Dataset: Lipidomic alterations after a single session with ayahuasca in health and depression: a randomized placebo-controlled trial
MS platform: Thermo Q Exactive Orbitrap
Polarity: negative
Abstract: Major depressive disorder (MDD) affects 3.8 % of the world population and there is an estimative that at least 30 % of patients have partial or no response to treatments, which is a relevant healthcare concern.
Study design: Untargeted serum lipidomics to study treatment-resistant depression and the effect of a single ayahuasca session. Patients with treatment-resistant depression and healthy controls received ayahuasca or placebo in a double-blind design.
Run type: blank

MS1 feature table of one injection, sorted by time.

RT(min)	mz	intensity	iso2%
7.21	148.970	2.5e5	-
7.22	125.900	1.2e5	-
7.22	169.017	7.7e4	-
7.22	182.989	7.2e4	-
7.22	219.999	6.8e4	-
7.23	139.007	7.6e4	-
7.23	407.265	7.4e4	-
7.24	190.895	1.6e5	-
7.24	123.056	1.0e5	-
7.26	140.913	1.1e5	-
7.27	253.144	7.5e4	-
7.27	213.113	7.0e4	-
7.28	140.972	1.4e5	-
7.28	216.918	1.3e5	-
7.28	140.986	8.4e4	-
7.28	423.384	8.3e4	-
7.28	327.254	7.4e4	-
7.28	282.252	7.0e4	-
7.29	547.311	1.2e5	-
7.29	290.906	8.9e4	-
7.29	257.103	8.9e4	-
7.29	510.329	8.7e4	-
7.29	327.181	8.5e4	-
7.29	255.961	8.2e4	-
7.29	183.033	6.9e4	-
7.31	569.222	8.1e4	-
7.31	508.813	7.4e4	-
7.32	347.878	8.2e4	-
7.32	356.977	7.4e4	-
7.32	371.171	7.0e4	-
7.33	490.873	7.4e4	-
7.34	112.002	8.9e4	-
7.34	142.910	6.8e4	-
7.36	180.067	1.4e5	-
7.36	372.866	9.6e4	-
7.36	218.963	7.6e4	-
7.37	434.932	1.1e5	-
7.38	328.959	2.9e5	-
7.38	789.613	1.3e5	-
7.38	129.019	1.1e5	-
7.38	229.045	8.3e4	-
7.38	572.805	8.3e4	-
7.38	371.208	7.3e4	-
7.39	141.011	2.8e5	-
7.39	173.082	1.1e5	-
7.39	280.236	8.8e4	-
7.41	233.979	6.9e4	-
7.41	568.226	6.7e4	-
7.41	285.134	6.7e4	-
7.42	202.030	1.6e5	-
7.42	431.029	1.1e5	-
7.42	209.004	9.6e4	-
7.42	257.240	7.7e4	-
7.42	311.296	7.3e4	-
7.42	256.958	6.8e4	-
7.43	490.250	3.8e5	-
7.43	593.278	2.5e5	-
7.43	126.987	1.4e5	-
7.43	497.315	1.2e5	-
7.43	246.994	1.1e5	-
7.43	231.087	1.1e5	-
7.43	223.028	1.0e5	-
7.43	178.095	1.0e5	-
7.43	385.187	9.7e4	-
7.43	149.009	8.6e4	-
7.43	255.124	7.5e4	-
7.44	228.045	2.1e5	-
7.44	417.101	2.0e5	-
7.44	282.971	1.9e5	-
7.44	173.045	1.4e5	-
7.44	241.181	1.3e5	-
7.44	241.145	1.3e5	-
7.44	483.310	1.3e5	-
7.44	431.229	1.2e5	-
7.44	141.063	1.1e5	-
7.44	283.192	1.1e5	-
7.44	136.863	1.1e5	-
7.44	269.013	9.2e4	-
7.44	229.108	8.8e4	-
7.44	100.934	7.9e4	-
7.44	127.076	7.4e4	-
7.44	343.176	7.3e4	-
7.44	317.197	7.0e4	-
7.44	131.061	6.9e4	-
7.45	417.544	3.3e5	-
7.45	318.037	1.8e5	-
7.45	245.997	1.7e5	-
7.45	173.118	1.5e5	-
7.45	185.028	1.4e5	-
7.45	378.058	1.4e5	-
7.45	425.054	1.3e5	-
7.45	139.007	1.1e5	-
7.45	389.182	1.1e5	-
7.45	298.247	1.1e5	-
7.45	169.017	1.0e5	-
7.45	285.207	9.8e4	-
7.45	183.005	9.4e4	-
7.45	327.254	9.2e4	-
7.45	171.066	8.9e4	-
7.45	178.963	8.2e4	-
7.45	440.250	8.1e4	-
7.45	341.197	7.5e4	-
7.45	215.165	7.2e4	-
7.47	417.094	4.5e5	-
7.47	280.974	3.8e5	-
7.47	104.332	2.6e5	-
7.47	400.306	2.6e5	-
7.47	531.284	2.3e5	-
7.47	123.056	9.4e4	-
7.47	104.207	9.2e4	-
7.47	104.583	8.6e4	-
7.47	561.289	8.2e4	-
7.47	287.045	7.6e4	-
7.47	389.219	7.5e4	-
7.48	417.551	3.9e5	-
7.48	417.088	2.5e5	-
7.48	381.032	1.7e5	-
7.48	319.034	1.7e5	-
7.48	271.228	1.5e5	-
7.48	641.573	1.5e5	-
7.48	430.991	1.5e5	-
7.48	245.103	1.3e5	-
7.48	613.541	1.2e5	-
7.48	639.265	1.2e5	-
7.48	183.033	1.2e5	-
7.48	217.108	1.2e5	-
7.48	356.011	1.1e5	-
7.48	523.332	7.8e4	-
7.48	116.329	7.6e4	-
7.48	465.575	7.6e4	-
7.48	128.005	6.8e4	-
7.49	157.006	1.9e5	-
7.49	125.900	1.5e5	-
7.49	202.997	1.4e5	-
7.49	141.061	1.3e5	-
7.49	275.026	1.2e5	-
7.49	301.078	1.1e5	-
7.49	157.051	1.0e5	-
7.49	122.033	1.0e5	-
7.49	145.087	9.1e4	-
7.49	104.457	8.5e4	-
7.49	389.077	8.5e4	-
7.49	259.155	8.1e4	-
7.49	172.106	8.1e4	-
7.49	234.976	7.7e4	-
7.49	336.952	7.2e4	-
7.50	369.301	1.2e5	-
7.50	327.181	1.2e5	-
7.50	259.119	1.2e5	-
7.50	282.252	1.0e5	-
7.50	118.041	9.7e4	-
7.50	227.093	8.1e4	-
7.52	513.303	3.6e5	-
7.52	141.011	2.6e5	-
7.52	396.983	1.2e5	-
7.52	301.011	7.1e4	-
7.53	252.979	2.2e5	-
7.53	510.328	2.1e5	-
7.53	492.247	1.8e5	-
7.53	620.298	1.3e5	-
7.53	131.061	1.1e5	-
7.53	149.061	1.1e5	-
7.53	211.931	1.1e5	-
7.53	542.320	1.0e5	-
7.53	403.197	8.8e4	-
7.53	226.145	8.2e4	-
7.54	217.088	1.3e5	-
7.54	441.018	1.2e5	-
7.54	345.155	7.8e4	-
7.54	280.236	7.5e4	-
7.55	218.963	8.5e4	-
7.56	364.889	4.1e5	-
7.56	233.979	8.0e4	-
7.56	171.066	7.2e4	-
7.58	117.056	8.3e4	-
7.58	216.986	6.7e4	-
7.59	147.963	1.2e5	-
7.59	217.017	9.7e4	-
7.59	161.046	9.6e4	-
7.59	347.878	7.8e4	-
7.60	188.898	1.7e5	-
7.60	197.963	1.3e5	-
7.60	415.234	8.9e4	-
7.60	269.013	7.4e4	-
7.60	249.150	6.9e4	-
7.61	391.908	4.4e5	-
7.61	190.895	8.4e4	-
7.61	407.265	8.3e4	-
7.61	364.928	8.2e4	-
7.61	186.114	8.2e4	-
7.61	433.955	8.0e4	-
7.61	360.017	7.7e4	-
7.61	512.839	7.6e4	-
7.61	209.004	7.1e4	-
7.63	279.918	2.2e5	-
7.63	371.868	1.3e5	-
7.63	303.145	1.0e5	-
7.63	141.092	1.0e5	-
7.63	139.023	7.3e4	-
7.63	209.067	6.7e4	-
